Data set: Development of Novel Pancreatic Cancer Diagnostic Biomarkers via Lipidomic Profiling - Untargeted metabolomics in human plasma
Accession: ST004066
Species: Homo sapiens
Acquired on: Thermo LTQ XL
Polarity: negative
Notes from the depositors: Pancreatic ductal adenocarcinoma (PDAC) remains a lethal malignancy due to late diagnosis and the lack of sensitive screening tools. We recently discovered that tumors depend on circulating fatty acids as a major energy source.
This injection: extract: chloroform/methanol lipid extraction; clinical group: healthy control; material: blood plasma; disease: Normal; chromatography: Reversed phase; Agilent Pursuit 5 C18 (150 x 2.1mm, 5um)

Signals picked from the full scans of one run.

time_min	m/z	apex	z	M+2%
0.03	91.0	2.5e6	-	-
0.15	91.0	9.9e5	-	-
0.15	132.9	7.4e4	-	-
0.31	91.0	1.2e6	-	-
0.31	378.9	8.6e4	-	-
0.31	132.9	7.8e4	-	-
0.53	91.0	1.0e6	-	-
0.53	157.0	6.9e4	-	-
0.53	132.9	6.7e4	-	-
0.60	91.0	1.3e6	-	-
0.65	378.9	6.6e4	-	-
0.70	157.0	7.5e4	-	-
0.74	232.9	5.6e4	-	-
0.91	91.0	6.8e5	-	-
0.93	173.1	8.3e4	-	-
1.02	160.8	8.4e5	-	-
1.02	197.8	4.5e5	-	-
1.02	195.8	3.5e5	-	-
1.02	81.0	2.9e5	-	-
1.02	199.8	2.4e5	-	-
1.03	150.9	1.0e6	-	-
1.03	152.9	9.9e5	-	-
1.03	154.9	3.1e5	-	-
1.04	215.0	3.3e6	-	-
1.04	217.0	1.1e6	-	-
1.04	268.8	6.9e5	-	-
1.04	210.8	5.6e5	-	-
1.04	208.8	4.6e5	-	-
1.04	266.8	4.6e5	-	-
1.04	270.8	4.5e5	-	-
1.10	92.9	1.3e6	-	-
1.10	94.9	1.2e6	-	-
1.10	187.0	5.1e5	-	-
1.10	269.0	4.6e5	-	-
1.10	278.8	2.5e5	-	-
1.11	218.9	3.3e5	-	-
1.11	220.9	3.1e5	-	-
1.14	162.9	2.6e5	-	-
1.15	179.1	1.9e6	-	-
1.15	225.1	1.5e6	-	-
1.15	228.9	4.4e5	-	-
1.15	209.1	3.3e5	-	-
1.15	170.9	5.1e5	-	-
1.16	103.0	2.0e6	-	-
1.16	105.0	7.2e5	-	-
1.16	296.9	2.6e5	-	-
1.17	238.9	5.2e5	-	-
1.20	113.0	3.4e6	-	-
1.20	91.0	1.3e6	-	-
1.20	181.0	5.7e5	-	-
1.20	249.0	4.5e5	-	-
1.20	306.9	2.6e5	-	-
1.20	157.0	3.7e5	-	-
1.24	420.2	2.7e5	-	-
1.25	89.0	6.0e5	-	-
1.25	147.0	3.1e5	-	-
1.30	150.9	4.5e5	-	-
1.30	152.9	4.2e5	-	-
1.30	210.8	2.7e5	-	-
1.30	167.0	2.4e5	-	-
1.30	208.8	2.0e5	-	-
1.30	270.8	1.8e5	-	-
1.30	266.8	1.8e5	-	-
1.33	160.8	1.1e6	-	-
1.33	162.8	1.0e6	-	-
1.33	367.2	7.6e5	-	-
1.33	199.8	4.1e5	-	-
1.33	164.8	3.4e5	-	-
1.35	195.8	6.4e5	-	-
1.41	369.2	3.0e5	-	-
1.45	197.8	8.7e5	-	-
1.45	154.9	1.5e5	-	-
1.50	313.1	1.6e5	-	-
1.59	91.0	1.6e6	-	-
1.59	213.0	1.9e5	-	-
1.60	344.0	1.5e5	-	-
1.69	410.2	3.4e6	1	-
1.69	412.2	1.0e6	1	-
1.70	420.2	3.3e6	1	-
1.72	374.2	4.6e5	-	-
1.75	239.1	5.0e5	-	-
1.91	91.0	3.0e6	-	-
1.91	103.0	6.6e5	-	-
1.91	164.9	2.5e5	-	-
1.91	213.0	2.5e5	-	-
1.91	105.0	2.1e5	-	-
1.91	154.9	1.9e5	-	-
1.91	344.0	1.9e5	-	-
1.91	271.8	1.8e5	-	-
1.91	269.8	1.7e5	-	-
2.04	293.2	1.1e6	1	-
2.04	191.1	4.5e5	-	-
2.04	329.2	4.3e5	-	-
2.04	331.1	1.4e5	-	-
2.04	351.1	1.2e5	-	-
2.11	255.8	2.8e5	-	-
2.12	219.8	1.7e5	-	-
2.13	420.2	9.6e4	-	-
2.14	257.8	2.7e5	-	-
2.18	221.8	1.1e5	-	-
2.24	359.2	2.7e5	-	-
2.25	421.2	1.0e5	-	-
2.34	187.0	7.7e4	-	-
2.42	267.1	2.4e5	-	-
2.42	170.9	1.1e5	-	-
2.43	89.0	1.1e5	-	-
2.43	97.0	8.4e4	-	-
2.49	91.0	8.0e5	-	-
2.53	311.2	5.3e4	-	-
2.54	335.2	6.4e4	-	-
2.58	169.0	8.5e4	-	-
2.60	265.1	1.6e5	-	-
2.68	113.0	1.2e6	-	-
2.68	233.2	2.7e5	-	-
2.68	175.0	2.5e5	-	-
2.68	242.9	9.7e4	-	-
2.68	141.0	8.7e4	-	-
2.68	377.2	7.3e4	-	-
2.73	91.0	5.6e5	-	-
2.75	249.0	1.1e5	-	-
2.78	181.0	1.8e5	-	-
2.78	238.9	9.1e4	-	-
2.78	215.2	8.5e4	-	-
2.80	239.2	8.0e4	-	-
2.84	173.1	9.0e4	-	-
2.87	395.2	3.9e5	1	30
2.87	405.2	3.9e5	1	-
2.90	293.2	6.2e5	1	-
2.90	311.2	1.8e5	-	-
3.00	317.2	1.1e6	1	-
3.00	385.2	1.2e5	-	-
3.00	353.2	8.7e4	-	-
3.07	459.3	2.7e5	-	-
3.08	391.3	5.4e6	1	3
3.08	427.3	1.3e6	1	-
3.08	429.3	3.8e5	-	-
3.08	449.3	2.1e5	-	-
3.15	395.2	9.0e5	1	-
3.15	405.2	5.2e5	-	-
3.15	397.2	2.8e5	-	-
3.15	293.2	2.0e5	-	-
3.15	325.2	1.8e5	-	-
3.17	295.2	2.2e6	1	-
3.17	363.2	2.6e5	-	-
3.17	331.2	2.1e5	-	-
3.17	311.2	1.3e5	-	-
3.21	250.1	4.1e5	-	-
3.21	341.2	1.2e5	-	-
3.26	343.2	4.0e6	1	-
3.26	401.2	1.7e5	-	-
3.27	379.2	4.0e5	-	-
3.29	317.2	8.7e5	1	-
3.29	411.2	3.7e5	-	-
3.29	381.2	1.3e5	-	-
3.29	353.2	1.2e5	-	-
3.32	323.2	4.3e5	-	-
3.32	313.1	3.1e5	-	-
3.32	315.1	1.1e5	-	-
3.32	277.2	1.0e5	-	-
3.41	321.2	2.9e5	-	-
3.41	339.2	1.9e5	-	-
3.41	297.2	9.4e4	-	-
3.42	345.2	9.5e5	1	-
3.42	181.0	1.2e5	-	-
3.44	413.2	9.9e4	-	-
3.46	243.2	1.2e5	-	-
3.52	512.3	2.4e5	-	-
3.53	586.3	3.2e5	1	-
3.56	498.3	1.0e5	-	-
3.56	562.3	9.0e4	-	-
3.58	319.2	1.6e6	1	-
3.58	387.2	1.9e5	-	-
3.58	355.2	1.6e5	-	-
3.58	301.2	8.3e4	-	-
3.63	317.2	2.2e5	-	-
3.63	187.1	5.6e4	-	-
3.66	343.2	1.2e6	1	-
3.66	473.3	4.9e5	1	-
3.66	538.3	4.8e5	1	-
3.66	378.2	1.4e5	-	-
3.66	411.2	9.4e4	-	-
3.66	269.2	6.5e4	-	-
3.70	341.2	5.4e5	1	-
3.73	249.1	1.5e5	-	-
3.76	612.3	6.0e5	1	-
3.76	285.2	1.6e5	-	-
3.76	173.1	1.6e5	-	-
3.76	271.2	1.3e5	-	-
3.76	145.1	7.4e4	-	-
3.76	187.1	7.2e4	-	-
3.79	524.3	4.1e5	1	23
3.79	588.3	3.1e5	1	-
3.81	599.3	7.9e4	-	-
3.82	500.3	1.8e5	-	-
3.83	564.3	1.5e6	1	5
3.83	295.2	1.3e5	-	-
3.83	554.3	8.4e4	-	-
3.86	476.3	3.0e5	1	-
3.87	169.0	4.3e4	-	-
3.87	229.2	3.8e4	-	-
3.92	542.3	7.4e4	-	-
3.93	379.2	2.9e5	-	-
3.93	530.3	1.2e5	-	-
3.93	333.2	7.9e4	-	-
3.93	608.3	7.0e4	-	-
3.93	614.3	5.8e4	-	-
3.93	159.1	5.1e4	-	-
3.94	257.2	1.0e5	-	-
3.95	345.2	8.1e4	-	-
3.95	145.1	5.5e4	-	-
3.95	243.2	4.6e4	-	-
3.96	201.1	5.3e4	-	-
3.98	590.3	8.8e4	-	-
3.99	566.3	7.8e4	-	-
4.02	250.1	1.1e5	-	-
4.03	480.3	4.8e4	-	-
4.03	103.0	4.7e4	-	-
4.03	155.0	2.9e4	-	-
4.04	540.3	3.6e6	1	5
4.06	452.3	3.4e5	1	-
4.10	339.2	5.4e4	-	-
4.13	566.3	1.2e6	1	5
4.13	297.2	2.5e5	-	-
4.13	556.3	6.6e4	-	-
4.14	478.3	1.0e5	-	-
4.17	301.2	2.3e6	1	-
4.17	313.2	1.6e5	-	-
4.17	369.2	8.6e4	-	-
4.18	389.2	1.1e5	-	-
4.19	271.2	3.0e6	1	-
4.19	339.2	1.3e5	-	-
4.22	277.2	2.0e5	-	-
4.23	249.0	8.0e4	-	-
4.23	325.3	6.6e4	-	-
4.25	436.3	4.2e5	1	-
4.25	524.3	2.3e5	-	-
4.26	213.0	6.5e4	-	-
4.27	297.2	1.7e5	-	-
4.27	173.1	1.1e5	-	-
4.28	187.1	6.3e4	-	-
4.29	554.3	2.5e5	1	-
4.29	465.3	9.6e4	-	-
4.29	229.2	6.3e4	-	-
4.30	181.0	1.1e5	-	-
4.30	257.2	5.3e4	-	-
4.31	353.3	5.8e4	-	-
4.32	462.3	8.5e4	-	-
4.32	355.3	6.9e4	-	-
4.33	526.3	1.8e5	-	-
4.36	365.2	5.5e5	1	-
4.36	395.2	3.0e5	-	-
4.37	327.2	6.8e6	1	3
4.37	363.2	1.8e6	1	-
4.37	283.2	4.0e5	-	-
4.37	655.5	2.2e5	1	-
4.37	373.2	1.2e5	-	-
4.44	303.2	1.9e6	1	-
4.44	339.2	1.7e5	-	-
4.45	113.0	7.5e5	-	-
4.45	349.3	5.6e5	-	-
4.45	351.3	1.8e5	-	-
4.45	285.2	1.3e5	-	-
4.46	391.3	5.8e5	-	-
4.46	359.3	3.9e5	-	-
4.46	313.3	2.8e5	-	-
4.46	393.3	2.0e5	-	-
4.47	401.3	1.6e5	-	-
4.49	279.2	2.5e6	1	-
4.49	299.3	3.8e5	-	-
4.49	325.2	3.3e5	-	-
4.49	355.3	2.2e5	-	-
4.50	341.3	3.2e5	-	-
4.50	445.3	1.0e5	-	-
4.51	480.3	5.9e5	1	-
4.52	568.4	1.7e6	1	5
4.52	329.2	7.0e5	1	-
4.53	558.3	6.9e4	-	-
4.54	744.4	7.8e4	-	-
4.61	465.3	4.1e5	1	-
4.61	173.1	1.1e5	-	-
4.61	187.1	7.2e4	-	-
4.61	145.1	4.6e4	-	-
4.63	330.3	5.6e4	-	-
4.64	229.2	5.6e4	-	-
4.64	201.1	5.6e4	-	-
4.67	257.2	5.2e4	-	-
4.68	299.3	7.2e5	1	-
4.71	464.3	2.1e5	-	-
4.71	411.3	8.8e4	-	-
4.72	297.2	1.3e5	-	-
4.72	596.3	8.9e4	-	-
4.73	255.2	6.6e5	-	-
4.73	327.3	3.8e5	1	-
4.73	355.3	3.0e5	-	-
4.73	301.2	1.8e5	-	-
4.73	313.3	1.4e5	-	-
4.73	305.2	1.1e5	-	-
4.73	339.3	9.0e4	-	-
4.73	367.3	8.2e4	-	-
4.74	381.3	8.0e4	-	-
4.76	369.3	2.0e5	-	-
4.77	325.3	4.1e5	-	-
4.80	353.3	1.8e5	-	-
4.81	349.2	6.0e5	1	-
4.82	281.2	2.0e6	1	-
4.82	331.3	2.3e5	-	-
4.82	317.2	2.2e5	-	-
4.84	181.0	1.6e5	-	-
4.84	113.0	9.0e5	-	-
4.84	297.2	2.2e5	-	-
4.85	334.3	1.4e5	-	-
4.85	249.0	1.1e5	-	-
4.85	397.4	9.4e4	-	-
4.86	393.3	3.0e5	-	-
4.87	293.2	5.7e4	-	-
4.89	285.2	5.9e4	-	-
4.89	257.2	5.8e4	-	-
4.90	243.2	6.1e4	-	-
4.91	187.1	8.6e4	-	-
4.91	201.1	7.2e4	-	-
4.91	229.2	6.9e4	-	-
4.91	215.2	5.6e4	-	-
4.91	159.1	5.1e4	-	-
4.92	145.1	6.0e4	-	-
4.93	350.3	5.5e4	-	-
4.96	377.3	7.0e5	1	-
4.96	387.3	3.9e5	1	-
4.96	379.3	2.1e5	-	-
4.96	404.3	1.2e5	-	-
5.00	346.2	5.6e5	1	-
5.00	564.3	5.0e5	1	-
5.03	91.0	7.7e4	-	-
5.08	439.4	5.8e4	-	-
5.10	833.5	3.6e4	-	-
5.15	658.5	4.9e4	-	-
5.16	159.1	5.9e4	-	-
5.16	131.1	3.7e4	-	-
5.17	173.1	1.7e5	-	-
5.17	187.1	9.0e4	-	-
5.17	250.1	6.0e4	-	-
5.17	145.1	6.0e4	-	-
5.17	243.2	5.0e4	-	-
5.17	215.2	4.7e4	-	-
5.18	818.6	4.1e4	-	-
5.22	491.3	7.3e4	-	-
5.24	271.2	5.0e4	-	-
5.24	257.2	4.8e4	-	-
5.27	411.4	1.1e5	-	-
5.27	313.3	6.5e4	-	-
5.28	283.3	9.9e5	1	-
5.28	329.3	2.4e5	-	-
5.28	355.3	1.9e5	-	-
5.28	383.4	1.8e5	-	-
5.28	369.3	1.7e5	-	-
5.28	397.4	1.5e5	-	-
5.28	370.3	1.2e5	-	-
5.28	393.2	1.1e5	-	-
5.28	341.3	1.0e5	-	-
5.28	425.4	5.9e4	-	-
5.29	367.2	2.9e5	1	-
5.29	433.3	6.3e4	-	-
5.29	409.4	6.0e4	-	-
5.30	299.3	6.2e4	-	-
5.32	381.3	6.9e4	-	-
5.33	353.3	1.3e6	1	-
5.33	461.4	7.5e4	-	-
5.34	309.3	1.1e5	-	-
5.34	293.2	7.5e4	-	-
5.34	257.2	7.3e4	-	-
5.34	229.2	7.3e4	-	-
5.34	271.2	7.1e4	-	-
5.34	187.1	6.9e4	-	-
5.34	285.2	6.3e4	-	-
5.36	321.3	1.1e5	-	-
5.37	117.0	8.4e4	-	-
5.39	513.3	7.9e4	-	-
5.42	139.0	9.3e4	-	-
5.44	885.5	2.5e5	-	-
5.44	433.3	7.0e4	-	-
5.44	447.4	5.3e4	-	-
5.44	145.8	4.8e4	-	-
5.45	405.3	8.5e4	-	-
5.45	165.0	7.6e4	-	-
5.45	419.3	6.5e4	-	-
5.45	344.0	5.5e4	-	-
5.45	115.2	4.9e4	-	-
5.45	391.3	4.2e4	-	-
5.45	349.2	3.9e4	-	-
5.47	886.5	1.3e5	1	-
5.47	615.5	3.9e4	-	-
5.49	861.5	9.2e4	1	-
5.49	115.2	3.4e4	-	-
5.50	213.0	8.0e4	-	-
5.51	91.0	7.7e4	-	-
5.62	243.2	3.2e4	-	-
5.62	285.2	3.0e4	-	-
5.62	425.4	2.6e4	-	-
5.66	169.0	5.9e4	-	-
5.67	201.1	4.5e4	-	-
5.70	299.3	2.8e4	-	-
